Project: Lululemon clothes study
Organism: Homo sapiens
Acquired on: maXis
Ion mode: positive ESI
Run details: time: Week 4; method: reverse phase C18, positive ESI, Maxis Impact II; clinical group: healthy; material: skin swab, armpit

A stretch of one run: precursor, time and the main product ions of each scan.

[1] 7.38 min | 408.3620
peaks = [(391.3407, 999), (392.3452, 304), (195.1232, 192), (133.0850, 114), (89.0596, 97), (177.1089, 86), (393.3517, 71), (197.2237, 68), (391.3879, 54), (285.2831, 53), (196.1263, 45), (134.0892, 41)]

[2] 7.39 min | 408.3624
peaks = [(391.3423, 999), (392.3437, 362), (195.1216, 247), (133.0871, 119), (393.3468, 80), (177.1095, 62), (197.2208, 55), (89.0604, 53), (196.1273, 51), (85.1001, 44), (197.1341, 42)]

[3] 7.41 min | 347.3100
peaks = [(151.0950, 999), (133.0867, 364), (89.0595, 168), (85.0963, 133), (134.0842, 133), (84.0925, 125), (113.0634, 125), (151.1256, 110), (173.0259, 110), (89.0448, 106), (236.2534, 102), (309.2376, 98), (197.2261, 94), (285.2798, 94), (152.0991, 90), (241.2444, 86), (107.0636, 82), (109.1008, 82), (175.0567, 74), (327.2895, 74), (303.0423, 59), (303.1013, 43)]

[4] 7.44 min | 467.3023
peaks = [(133.0857, 999), (456.8081, 710), (210.1184, 622), (177.1121, 605), (351.2006, 561), (188.1022, 508), (465.3057, 508), (89.0600, 473), (117.0886, 447), (141.1659, 403), (375.1978, 385), (437.2459, 377), (189.1142, 368), (157.1207, 359), (351.7027, 342), (232.1243, 333), (456.3236, 315), (166.0874, 307), (337.1608, 307), (328.3371, 298), (351.1697, 298), (219.1252, 289), (430.2821, 289), (99.0790, 280), (212.2552, 280), (331.1796, 280), (327.1999, 272), (293.2464, 263), (352.6940, 263), (416.2717, 263)]

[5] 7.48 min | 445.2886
peaks = [(445.2932, 999), (133.0870, 114), (283.1735, 77), (177.1105, 75), (85.1010, 71), (210.1167, 71), (153.1674, 70), (438.2424, 66), (221.1377, 62), (329.1933, 62), (89.0623, 61), (421.2344, 59), (399.2810, 57), (434.2976, 55), (155.1777, 54), (232.1337, 54), (377.2263, 54), (179.1225, 52), (192.1114, 52), (330.1878, 52), (341.2068, 52), (113.1326, 50), (139.1471, 50), (329.6922, 50), (434.8139, 50), (263.0891, 48), (419.2299, 48)]

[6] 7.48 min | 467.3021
peaks = [(133.0857, 999), (464.2997, 817), (177.1125, 708), (99.0772, 654), (291.2212, 600), (89.0592, 581), (377.2224, 581), (111.1177, 563), (175.1389, 563), (201.0825, 545), (134.0879, 527), (231.1547, 527), (233.1738, 527), (407.0504, 527), (232.1337, 509), (456.8192, 509), (117.0900, 472), (195.0901, 472), (221.1436, 472), (251.1817, 472), (349.2705, 472), (243.1170, 454), (266.9536, 454), (385.7132, 454), (390.3461, 454), (419.2218, 454), (121.1024, 436), (177.1479, 436), (244.1086, 418), (288.8776, 418), (383.3116, 418), (449.3838, 418), (450.3824, 418), (189.1117, 400), (254.1414, 400), (416.7748, 400)]

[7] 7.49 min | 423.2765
peaks = [(133.0828, 999), (115.1090, 666), (405.3531, 630), (173.1535, 607), (307.1873, 559), (233.1724, 476), (115.0758, 464), (139.1565, 452), (231.1953, 452), (176.1366, 440), (177.1211, 440), (421.2603, 440), (307.6960, 416), (175.1073, 405), (348.2468, 405), (360.8722, 405), (125.1350, 392), (195.1207, 392), (413.3343, 381), (409.1786, 357), (117.0884, 345), (378.2132, 345), (407.8423, 345), (420.7785, 345), (89.0593, 333), (97.1009, 333), (151.1481, 333), (233.1300, 333), (283.1755, 333), (398.7519, 321), (144.0739, 297), (175.1350, 297), (300.2934, 297), (233.0753, 285), (267.1765, 285), (382.1934, 285)]

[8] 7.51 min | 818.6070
peaks = [(721.5129, 999), (133.0867, 736), (801.5992, 671), (722.5248, 631), (721.4590, 591), (177.1070, 578), (90.0608, 552), (89.0585, 513), (177.1449, 486), (127.1479, 460), (438.2213, 460), (239.1555, 447), (400.9938, 447), (799.1151, 447), (815.0865, 434), (175.0519, 407), (197.2070, 394), (816.0647, 394), (803.6194, 368), (133.1109, 355), (181.0010, 355), (403.2301, 355), (577.3537, 355), (212.2467, 342), (299.2898, 342), (815.4618, 342), (139.1470, 328), (255.2710, 328), (392.2723, 328), (445.3708, 328), (615.3058, 328), (753.8486, 328), (311.2061, 315), (474.3386, 315), (517.3478, 315), (725.5123, 315)]

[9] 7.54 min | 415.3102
peaks = [(117.0910, 999), (175.1330, 582), (115.1128, 454), (291.2156, 319), (115.0743, 240), (173.1523, 233), (233.1697, 225), (251.1854, 188), (234.1785, 173), (349.2541, 139), (135.1026, 135), (101.0959, 124), (134.0891, 124), (309.2225, 120), (383.3111, 120), (235.1714, 116), (365.3382, 116), (177.1448, 113), (136.1052, 109), (191.1215, 109), (252.1924, 109), (162.9911, 105), (200.8705, 105), (97.1048, 101), (133.0901, 101), (157.1247, 98), (367.2630, 98), (407.2588, 98), (99.0771, 94), (118.1011, 94), (226.1826, 94), (116.8557, 90), (176.1364, 90), (215.1315, 90), (343.1735, 86), (398.2466, 86)]

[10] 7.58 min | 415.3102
peaks = [(115.1114, 999), (117.0909, 674), (175.1320, 611), (173.1531, 408), (115.0764, 385), (233.1713, 274), (291.2144, 266), (87.0418, 163), (191.1573, 147), (116.1215, 143), (233.0993, 143), (157.1160, 139), (99.0791, 135), (117.1422, 131), (367.2639, 127), (118.0919, 123), (119.0582, 123), (135.1085, 119), (173.1205, 119), (174.9121, 115), (368.2484, 115), (176.1328, 107), (174.1386, 103), (192.1608, 103), (296.1695, 103), (173.1965, 99), (177.1501, 95), (235.1867, 95), (292.2221, 95), (391.2433, 91), (234.1799, 87), (175.0807, 83), (213.1672, 79), (309.2276, 79), (378.3483, 79), (381.1891, 79)]

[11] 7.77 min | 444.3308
peaks = [(117.0903, 999), (175.1321, 500), (115.1110, 455), (173.1532, 252), (233.1752, 166), (115.0760, 145), (174.1546, 101), (292.2169, 93), (176.1371, 85), (116.1199, 78), (99.0808, 77), (291.2160, 75), (231.1952, 70), (349.2589, 69), (118.0954, 68), (159.1367, 68), (233.1461, 65), (234.1781, 61), (135.1018, 61), (116.0775, 59), (101.0936, 57), (157.1235, 54), (425.3141, 44), (349.2947, 42), (97.0943, 41)]

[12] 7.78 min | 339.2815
peaks = [(339.2841, 999), (292.9767, 174), (319.0536, 157), (266.2181, 114), (209.0899, 103), (337.0910, 103)]
